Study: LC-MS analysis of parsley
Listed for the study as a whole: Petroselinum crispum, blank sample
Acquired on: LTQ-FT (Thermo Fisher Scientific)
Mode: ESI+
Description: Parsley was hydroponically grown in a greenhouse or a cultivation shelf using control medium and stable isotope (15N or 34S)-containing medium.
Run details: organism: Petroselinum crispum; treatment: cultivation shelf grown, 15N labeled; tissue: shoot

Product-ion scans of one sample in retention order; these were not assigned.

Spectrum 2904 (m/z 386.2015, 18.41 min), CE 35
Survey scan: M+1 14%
368.310 100
294.969 58
340.377 54
376.861 53
258.250 49
178.210 44
259.016 38
296.231 25
324.394 24
342.180 23
115.017 22
282.136 16
294.290 15
256.211 14
215.221 11
366.272 11
126.923 8
229.029 8
144.986 7
345.251 7
246.285 7
367.421 5
297.358 5
358.705 5
151.030 4
289.074 4
342.981 4
219.134 4

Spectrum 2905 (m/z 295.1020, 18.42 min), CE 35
228.144 100
277.200 69
205.155 69
259.070 58
114.981 51
249.157 44
214.020 44
132.862 40
271.260 39
241.021 35
144.978 31
250.288 27
190.057 26
96.939 15
258.278 12
184.026 11
175.174 9
198.958 9
203.127 8
127.007 7
272.175 6
176.978 6
163.009 6
169.004 6
139.042 6
207.184 6
251.772 5
141.185 5

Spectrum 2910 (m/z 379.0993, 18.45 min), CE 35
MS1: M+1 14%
247.060 100
336.008 38
361.204 35
230.970 28
334.136 22
249.040 20
361.988 17
149.133 14
318.052 12
271.114 12
313.077 11
367.046 11
247.921 10
323.946 9
278.051 8
242.915 8
351.053 8
255.095 8
343.167 8
335.230 7
316.986 7
315.104 7
291.307 6
288.748 6
320.988 5
303.163 5
222.829 5
276.995 4

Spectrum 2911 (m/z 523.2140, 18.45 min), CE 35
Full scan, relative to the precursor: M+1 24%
182.975 100
184.096 59
182.195 14
164.996 13
165.894 12
314.912 6
353.684 5
428.174 2
308.239 2

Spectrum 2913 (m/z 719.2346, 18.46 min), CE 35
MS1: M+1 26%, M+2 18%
688.751 100
465.006 93
589.333 41
587.049 39
529.176 37
703.448 32

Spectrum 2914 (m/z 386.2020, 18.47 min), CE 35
367.835 100
294.989 75
324.111 45
293.848 40
304.692 37
115.078 35
164.885 32
178.907 32
355.827 31
208.972 28
363.202 28
325.931 25
328.207 22
231.105 19
344.943 17
347.207 16
313.363 15
287.004 12
282.112 12
368.717 11
189.162 11
366.097 10
223.007 10
342.360 8
241.173 6
259.271 5
351.074 5
263.247 5

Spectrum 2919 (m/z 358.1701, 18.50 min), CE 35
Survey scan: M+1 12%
294.996 100
340.714 62
208.811 14
339.942 11
114.908 9
178.828 4
240.932 4
226.101 3
339.033 3
150.069 3
162.877 2
132.989 2

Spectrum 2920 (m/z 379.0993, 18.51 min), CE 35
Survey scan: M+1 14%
247.238 100
216.978 94
336.162 89
361.270 76
361.906 75
245.187 67
349.156 57
334.213 56
218.225 44
353.003 40
345.069 39
333.131 37
289.296 33
278.057 31
363.104 31
331.969 28
317.213 21
292.329 20
290.075 19
311.200 17
211.232 16
253.122 16
342.997 15
134.126 15
276.815 14
307.855 12
214.986 12
321.036 12

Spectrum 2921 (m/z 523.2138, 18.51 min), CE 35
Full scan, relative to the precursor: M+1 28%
183.067 100
184.087 65
165.033 17
166.043 13
182.041 5
353.068 4
478.476 3
353.799 3
316.367 2
479.174 2
391.943 2
434.222 2

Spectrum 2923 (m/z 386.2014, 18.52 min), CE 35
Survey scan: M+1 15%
340.421 100
294.938 79
368.177 41
292.161 31
115.071 28
295.725 26
256.136 22
284.273 22
223.190 21
326.155 19
293.002 19
377.008 18
214.113 16
297.950 16
330.407 12
237.954 12
341.998 11
208.753 10
356.114 10
339.420 10
120.022 9
349.354 9
195.178 7
253.820 7
306.236 7
179.109 6
213.125 6
363.284 5

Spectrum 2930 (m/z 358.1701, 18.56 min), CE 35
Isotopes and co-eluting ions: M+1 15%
294.832 100
340.748 52
258.867 25
208.844 12
258.035 6
114.962 5
150.051 3
162.859 2
276.885 2

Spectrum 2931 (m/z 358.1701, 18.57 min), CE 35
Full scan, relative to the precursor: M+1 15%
295.963 100
294.980 78
341.858 47
341.242 34
258.898 22
208.939 18
258.158 14
294.165 10
209.936 8
114.950 6
286.726 6
339.140 4
276.958 3
151.042 3
313.279 3
233.233 3
242.129 2
115.901 2
256.983 2
229.111 2
133.021 2
106.036 2

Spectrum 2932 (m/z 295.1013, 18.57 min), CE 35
228.142 100
276.958 67
259.078 41
271.266 41
249.012 39
214.160 38
114.982 37
204.998 27
145.033 26
241.180 22
132.978 20
190.154 18
96.937 18
205.759 12
266.926 12
207.006 11
250.229 10
168.970 10
174.972 9
162.942 8
198.883 8
285.227 7
251.141 7
121.038 6
229.060 6
219.943 6
222.884 5
272.798 4

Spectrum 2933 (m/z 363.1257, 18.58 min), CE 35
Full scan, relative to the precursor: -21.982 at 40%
345.159 100
315.085 71
230.990 68
333.218 46
301.107 43
317.199 41
275.151 37
273.104 34
281.192 29
283.130 22
344.345 21
299.065 20
302.903 20
327.028 16
247.055 15
295.283 15
318.905 14
270.903 14
213.235 12
186.900 12
253.212 11
240.941 10
259.076 10
302.302 9
201.138 9
198.999 9
183.064 8
195.025 8

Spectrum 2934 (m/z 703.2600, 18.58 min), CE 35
685.264 100
537.250 62
329.126 56
527.088 46
569.509 31
495.178 21
363.369 18
199.197 10
610.827 9
666.941 9
533.376 9

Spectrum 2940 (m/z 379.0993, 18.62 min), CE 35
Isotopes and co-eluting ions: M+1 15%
361.107 100
360.187 60
246.986 57
333.076 35
289.130 33
313.045 30
264.868 28
277.097 16
332.413 15
348.030 14
316.954 14
181.232 13
298.800 12
335.120 12
290.256 10
231.170 10
216.927 10
275.305 9
300.057 9
176.896 7
306.718 6
124.989 6
315.006 6
308.012 5
143.144 4
242.250 4

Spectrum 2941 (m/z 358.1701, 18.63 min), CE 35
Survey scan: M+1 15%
295.029 100
340.731 60
258.767 31
294.233 18
208.824 13
339.867 7
114.999 7
258.146 6
149.993 4
276.781 3
240.961 3
225.916 2
162.897 2
178.993 2

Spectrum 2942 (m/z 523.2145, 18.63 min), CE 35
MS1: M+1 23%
183.072 100
165.064 18
315.191 3

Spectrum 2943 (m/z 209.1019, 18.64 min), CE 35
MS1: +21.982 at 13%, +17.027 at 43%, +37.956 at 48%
162.887 100
191.036 64
181.053 16
167.937 14
144.975 10
149.128 8
165.047 7
176.791 7
193.066 6
167.018 5
135.039 5
173.071 5
130.967 4
152.926 3
186.011 3
178.950 3
121.041 3

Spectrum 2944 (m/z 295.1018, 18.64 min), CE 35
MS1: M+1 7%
228.208 100
277.030 96
114.976 68
214.061 59
259.117 58
248.972 56
271.275 53
205.009 50
250.316 47
190.131 38
97.014 28
145.039 26
241.159 23
133.004 23
207.064 13
267.146 13
169.114 12
191.159 11
286.187 11
222.810 9
272.072 8
217.265 7
205.831 7
147.079 7
213.181 7
138.937 6
121.052 5
162.844 5

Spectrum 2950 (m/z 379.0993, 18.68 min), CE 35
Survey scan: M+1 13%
360.959 100
181.072 95
289.338 87
247.033 78
315.238 65
230.086 61
313.040 52
314.275 51
350.902 50
274.061 43
277.089 43
333.290 39
255.320 38
297.283 32
335.070 32
261.215 29
318.928 29
298.318 28
293.930 28
280.870 25
288.046 21
337.026 21
301.113 20
263.043 19
317.227 16
271.752 14
253.250 13
302.273 11

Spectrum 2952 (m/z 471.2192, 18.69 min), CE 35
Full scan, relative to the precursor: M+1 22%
425.042 100
323.001 25
379.145 19
267.178 13
367.177 10
453.144 7
407.009 7
277.029 5
263.017 4
335.193 4
249.169 4
301.209 3
385.162 3
365.145 3
389.111 3
399.085 2
422.748 2

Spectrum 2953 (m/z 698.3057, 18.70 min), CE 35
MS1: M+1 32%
530.198 100
360.157 42
565.981 15
568.581 12
319.275 10
464.416 8
654.077 6
538.073 6
595.796 6
582.000 4
594.631 3

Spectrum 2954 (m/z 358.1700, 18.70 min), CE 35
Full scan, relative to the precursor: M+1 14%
294.976 100
295.943 77
258.995 39
259.800 25
312.875 9
209.820 8
114.982 7
270.863 6
314.303 6
258.131 5
178.862 4
263.779 3
293.827 3
183.162 3
276.931 3
278.000 3
150.966 3
323.180 3

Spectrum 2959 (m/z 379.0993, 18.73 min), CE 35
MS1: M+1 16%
361.044 100
246.997 30
181.122 26
333.224 16
301.297 13
277.046 13
185.184 12
275.052 12
303.085 12
261.109 11
292.988 10
208.181 10
289.177 10
227.201 9
364.879 9
236.995 7
231.031 7
348.901 6
244.882 6
251.265 6
291.045 5
330.015 5
259.170 4
271.272 4
246.003 4
248.932 3
265.023 3
196.868 3

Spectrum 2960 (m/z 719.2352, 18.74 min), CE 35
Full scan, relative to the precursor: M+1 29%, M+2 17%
454.335 100
584.209 68
537.199 59
477.031 36
648.896 21
379.171 20
557.260 15
585.174 11

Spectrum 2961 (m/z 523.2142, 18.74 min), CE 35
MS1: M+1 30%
183.097 100
165.089 21
315.134 4

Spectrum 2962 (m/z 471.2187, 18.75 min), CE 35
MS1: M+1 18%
425.152 100
323.092 19
379.200 14
267.110 9
407.232 8
277.123 7
335.287 5
249.070 4
443.222 3
301.099 3
365.040 3
291.260 3
459.288 2

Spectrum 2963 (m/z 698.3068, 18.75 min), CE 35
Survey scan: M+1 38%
670.996 100
680.041 71
396.002 32
492.082 31
320.960 15
578.445 13
476.161 13
599.711 8

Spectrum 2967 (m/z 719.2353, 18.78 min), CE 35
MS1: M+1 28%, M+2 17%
514.458 100
585.095 64
379.262 61
701.363 45
527.166 41
553.341 35
497.194 35
366.086 18

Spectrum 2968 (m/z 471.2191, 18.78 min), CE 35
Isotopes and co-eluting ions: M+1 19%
425.159 100
322.953 23
379.135 14
267.238 13
407.176 10
452.880 9
385.201 5
277.072 4
263.201 3
367.144 3
337.338 3
249.149 3
336.727 2
434.929 2
231.106 2
319.015 2

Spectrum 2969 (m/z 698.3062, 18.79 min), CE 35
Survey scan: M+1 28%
610.272 100
679.877 60
564.364 56
652.344 52
521.950 39
296.722 37
481.238 19

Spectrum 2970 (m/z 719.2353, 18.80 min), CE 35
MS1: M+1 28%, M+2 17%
677.469 100
684.076 74
495.980 72
268.187 33
539.275 21
587.102 10

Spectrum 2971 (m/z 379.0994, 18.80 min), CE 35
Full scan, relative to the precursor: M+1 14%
363.022 100
219.045 28
345.088 21
319.091 21
290.979 15
200.971 12
247.022 10
248.153 8
335.137 7
321.122 7
277.967 6
265.188 5
261.089 4
296.924 4
337.276 3
249.124 3
334.274 3
351.260 3
327.371 3
191.206 2
301.120 2
294.979 2

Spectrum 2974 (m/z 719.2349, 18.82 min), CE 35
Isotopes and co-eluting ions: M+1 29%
585.008 100
510.903 72
307.219 69
615.061 44
582.945 39
464.713 33
379.137 29
701.014 22

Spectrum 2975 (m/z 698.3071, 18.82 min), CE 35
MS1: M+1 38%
652.234 100
638.057 67
566.273 67
600.983 50

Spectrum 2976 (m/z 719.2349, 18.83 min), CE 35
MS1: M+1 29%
395.070 100
621.964 97
484.233 87
587.894 32
544.065 25

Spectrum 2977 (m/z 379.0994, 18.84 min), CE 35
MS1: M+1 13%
363.197 100
201.071 42
345.057 41
219.030 40
319.147 39
337.174 19
290.925 16
335.052 10
247.214 8
321.199 6
187.005 6
297.775 6
289.697 5
182.965 5
294.065 4
317.056 4
233.045 4
260.930 3
341.237 3
333.838 3
274.270 3
323.871 3
303.137 2
130.955 2
326.069 2
126.960 2
239.143 2
132.035 2

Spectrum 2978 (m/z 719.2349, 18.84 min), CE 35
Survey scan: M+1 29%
675.389 100
520.330 41
639.131 41
553.774 11

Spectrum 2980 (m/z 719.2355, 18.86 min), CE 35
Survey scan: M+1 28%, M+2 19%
674.772 100
585.862 36
706.917 24

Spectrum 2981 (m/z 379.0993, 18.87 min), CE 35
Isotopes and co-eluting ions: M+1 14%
363.159 100
201.004 29
345.099 24
219.033 20
319.102 15
278.125 11
247.167 11
335.113 10
334.292 9
290.866 6
337.215 5
321.000 5
353.276 4
335.992 4
295.326 4
357.172 3
130.024 3
303.164 3
130.847 3
249.221 2
262.830 2
371.891 2

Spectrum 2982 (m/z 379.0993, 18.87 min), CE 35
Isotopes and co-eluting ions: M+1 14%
336.018 100
299.342 28
246.966 17
364.116 17
205.027 15
361.362 15
362.118 13
324.071 13
334.866 12
167.915 10
319.087 9
330.963 8
199.144 8
276.991 7
318.220 7
248.269 6
316.386 6
202.944 5
264.121 5
347.120 5
175.100 4
334.120 4
181.048 4
313.125 3
343.232 3
218.118 3
258.124 3
255.186 2

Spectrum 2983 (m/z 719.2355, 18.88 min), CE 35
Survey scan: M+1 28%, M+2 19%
550.235 100
531.377 79
550.984 73
587.218 43
519.242 37
504.596 26
675.168 19
571.211 19
630.775 17
559.390 17

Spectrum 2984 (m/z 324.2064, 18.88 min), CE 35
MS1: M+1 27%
268.171 100
212.014 3

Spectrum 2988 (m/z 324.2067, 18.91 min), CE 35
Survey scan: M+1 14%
268.169 100
212.152 4

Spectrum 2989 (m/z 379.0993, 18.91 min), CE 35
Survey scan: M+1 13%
336.095 100
361.193 85
248.146 61
247.201 49
323.189 32
333.216 24
217.210 22
313.163 19
349.212 19
263.893 15
370.070 14
255.966 13
320.049 13
271.709 13
273.781 12
288.182 12
345.292 12
338.685 9
362.200 9
176.926 8
277.052 8
356.701 8
245.193 7
331.279 7
285.227 7
155.104 7
265.152 5
343.237 5

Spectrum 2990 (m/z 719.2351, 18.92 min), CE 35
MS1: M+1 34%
529.143 100
586.069 86
617.457 71
439.075 63
631.330 59
587.081 46
641.390 33
514.996 30
590.917 29
482.738 25
417.335 20

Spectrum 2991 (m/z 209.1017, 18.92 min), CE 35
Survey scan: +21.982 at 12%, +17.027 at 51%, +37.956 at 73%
163.008 100
191.091 70
168.002 17
181.088 15
166.868 15
193.082 9
149.073 8
144.933 8
134.867 7
177.087 6
199.929 6
153.065 6
165.122 5
173.060 4
111.042 3
179.020 3
124.998 2

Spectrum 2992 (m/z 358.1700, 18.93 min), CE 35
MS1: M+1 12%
324.921 100
342.858 87
294.224 35
341.847 32
297.002 18
295.906 13
324.059 10
271.125 9
341.044 8
289.095 8
198.160 7
162.994 7
307.239 7
272.117 6
314.236 6
180.161 6
276.851 5
259.040 5
258.059 5
337.155 4
260.977 4
126.971 4
250.118 4
316.154 4
114.938 3
260.051 3
228.210 3
227.119 3

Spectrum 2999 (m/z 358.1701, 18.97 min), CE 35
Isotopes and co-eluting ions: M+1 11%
294.996 100
340.749 66
258.917 36
339.763 11
114.982 8
258.092 7
178.781 5
162.813 2
150.000 2
226.125 2
276.753 2
314.328 2

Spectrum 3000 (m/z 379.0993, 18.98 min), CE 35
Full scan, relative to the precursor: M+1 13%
247.108 100
336.202 41
289.125 37
277.286 34
258.946 17
334.112 17
361.274 17
262.991 16
286.239 12
248.231 12
362.184 12
232.077 11
217.095 11
321.220 10
264.900 8
333.167 8
215.064 7
313.231 7
254.943 6
251.291 6
319.159 6
301.100 6
351.400 5
296.287 5
153.987 4
231.157 4
318.183 4
283.054 3
